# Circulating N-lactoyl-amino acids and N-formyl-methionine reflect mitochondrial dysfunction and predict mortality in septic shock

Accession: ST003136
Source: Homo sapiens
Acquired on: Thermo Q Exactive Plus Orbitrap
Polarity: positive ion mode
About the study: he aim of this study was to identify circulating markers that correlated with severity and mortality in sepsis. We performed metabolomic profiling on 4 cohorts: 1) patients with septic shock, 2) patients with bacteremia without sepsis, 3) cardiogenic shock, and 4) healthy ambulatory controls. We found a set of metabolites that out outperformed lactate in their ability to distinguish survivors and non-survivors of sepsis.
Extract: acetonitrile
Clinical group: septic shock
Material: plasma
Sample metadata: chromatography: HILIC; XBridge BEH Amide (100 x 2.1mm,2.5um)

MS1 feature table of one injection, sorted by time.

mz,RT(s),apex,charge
514.833,329,1.7e5,-
514.872,329,1.7e5,-
715.748,329,1.7e5,-
114.893,329,1.6e5,-
390.858,329,1.4e5,-
212.956,329,1.4e5,-
83.222,329,1.4e5,-
572.780,329,1.3e5,-
637.740,329,1.2e5,-
338.851,329,1.0e5,-
86.060,330,4.6e5,-
305.955,330,4.5e5,-
403.931,330,3.8e5,-
245.933,330,2.5e5,-
265.035,330,2.5e5,-
222.900,330,1.1e5,-
534.824,330,9.9e4,-
322.920,332,1.9e6,-
658.862,332,1.9e6,1
459.898,332,1.4e6,-
557.875,332,1.3e6,1
404.866,332,1.2e6,-
319.910,332,1.1e6,-
224.943,332,1.1e6,-
655.852,332,1.1e6,1
687.889,332,1.0e6,-
562.883,332,9.9e5,-
589.911,332,9.6e5,-
690.898,332,9.0e5,-
592.921,332,8.8e5,-
491.935,332,7.5e5,-
494.944,332,6.9e5,-
401.856,332,6.1e5,-
395.955,332,5.8e5,-
502.843,332,5.3e5,-
366.911,332,5.0e5,-
368.927,332,4.2e5,-
756.839,332,4.1e5,-
461.896,332,4.0e5,-
591.910,332,3.3e5,-
172.973,332,3.2e5,-
303.879,332,3.2e5,-
698.797,332,3.1e5,-
363.901,332,3.1e5,-
518.874,332,2.7e5,-
354.958,332,2.6e5,-
420.897,332,2.5e5,-
695.785,332,2.4e5,-
758.837,332,2.3e5,-
348.957,332,2.2e5,-
753.828,332,2.1e5,-
564.881,332,2.0e5,-
559.853,332,1.9e5,-
308.887,332,1.5e5,-
362.855,332,1.4e5,-
178.865,332,9.9e4,-
632.803,332,9.7e4,-
196.061,333,1.6e6,-
349.090,333,1.3e6,-
136.936,333,1.3e6,-
410.048,333,1.2e6,-
387.045,333,1.1e6,-
522.978,333,1.1e6,-
328.160,333,7.6e5,-
121.029,333,7.4e5,-
448.004,333,7.4e5,-
376.018,333,6.3e5,-
221.933,333,5.6e5,-
306.889,333,5.4e5,-
324.918,333,4.6e5,-
367.150,333,4.2e5,-
406.864,333,4.0e5,-
485.960,333,3.5e5,-
372.093,333,3.5e5,-
136.922,333,3.0e5,-
499.833,333,2.8e5,-
464.887,333,2.6e5,-
504.841,333,2.4e5,-
138.933,333,2.4e5,-
405.106,333,2.1e5,-
94.926,333,2.0e5,-
406.845,333,1.8e5,-
124.923,333,1.3e5,-
335.877,333,1.0e5,-
207.989,334,1.9e6,-
308.984,334,9.0e5,-
441.958,334,7.5e5,-
176.869,334,5.9e5,-
175.050,334,5.8e5,-
345.979,334,5.2e5,-
539.935,334,4.2e5,-
521.159,334,3.8e5,-
305.966,334,3.8e5,-
121.923,334,3.6e5,-
136.887,334,3.5e5,-
109.917,334,3.0e5,-
136.995,334,2.9e5,-
98.926,334,2.8e5,-
140.918,334,2.3e5,-
138.933,334,2.2e5,-
670.716,334,1.7e5,-
301.970,334,1.3e5,-
158.040,334,1.3e5,-
234.877,334,1.1e5,-
176.954,334,9.9e4,-
94.932,335,6.8e5,-
241.095,335,5.9e5,-
154.063,335,2.9e5,-
136.923,335,2.7e5,-
152.022,335,2.7e5,-
79.990,335,1.8e5,-
434.830,335,1.3e5,-
298.045,336,6.0e5,-
351.069,336,3.9e5,-
309.100,336,3.8e5,-
203.139,336,3.7e5,-
476.762,336,1.1e5,-
242.967,336,9.7e4,-
405.079,337,7.0e5,-
118.061,337,4.3e5,-
316.786,337,3.2e5,-
102.055,337,2.6e5,-
141.998,337,2.3e5,-
288.075,337,2.0e5,-
134.129,337,1.6e5,-
203.087,339,1.6e6,-
379.286,339,1.3e6,-
208.119,339,1.0e6,-
370.230,339,8.7e5,-
314.787,339,8.2e5,-
276.832,339,7.3e5,-
376.788,339,4.6e5,-
142.993,339,4.2e5,-
178.951,339,3.6e5,-
210.122,339,3.1e5,-
234.840,339,2.5e5,-
278.830,339,2.4e5,-
267.074,339,2.0e5,-
370.754,339,1.9e5,-
378.786,339,1.5e5,-
338.832,339,1.4e5,-
100.076,339,9.2e4,-
341.331,340,1.5e6,-
246.237,340,1.5e6,-
172.166,340,1.3e6,-
332.274,340,1.2e6,-
232.842,340,9.3e5,-
229.118,340,7.2e5,-
116.107,340,6.3e5,-
237.181,340,5.8e5,-
233.933,340,5.3e5,-
197.975,340,3.6e5,-
191.175,340,3.5e5,-
476.744,340,3.1e5,-
85.028,340,2.0e5,-
414.744,340,1.9e5,-
175.108,340,1.8e5,-
676.655,340,1.6e5,-
136.022,340,1.5e5,-
199.002,340,1.4e5,-
323.989,340,1.3e5,-
638.700,340,1.2e5,-
416.741,340,1.0e5,-
201.066,340,9.0e4,-
74.060,341,1.0e6,-
163.110,341,6.5e5,-
355.012,341,5.7e5,-
111.148,341,4.7e5,-
103.039,341,4.0e5,-
392.968,341,3.6e5,-
124.087,341,2.9e5,-
74.097,341,1.5e5,-
286.033,341,1.5e5,-
81.045,341,1.1e5,-
235.931,341,9.8e4,-
330.191,342,1.8e6,-
83.060,342,8.3e5,-
241.155,342,7.9e5,-
118.086,342,4.8e5,-
98.058,342,2.1e5,-
194.117,342,1.7e5,-
118.123,342,1.0e5,-
91.054,342,1.0e5,-
85.089,343,1.0e6,-
220.941,343,5.0e5,-
164.029,344,1.8e6,-
165.100,344,1.7e6,-
390.936,344,1.6e6,-
76.039,344,1.3e6,-
78.046,344,1.3e6,-
199.142,344,1.1e6,-
299.983,344,8.2e5,-
192.074,344,6.1e5,-
464.953,344,4.7e5,-
125.021,344,4.5e5,-
246.033,344,3.5e5,-
244.960,344,2.7e5,-
309.977,346,1.9e6,-
241.999,346,1.9e6,-
204.013,346,1.7e6,-
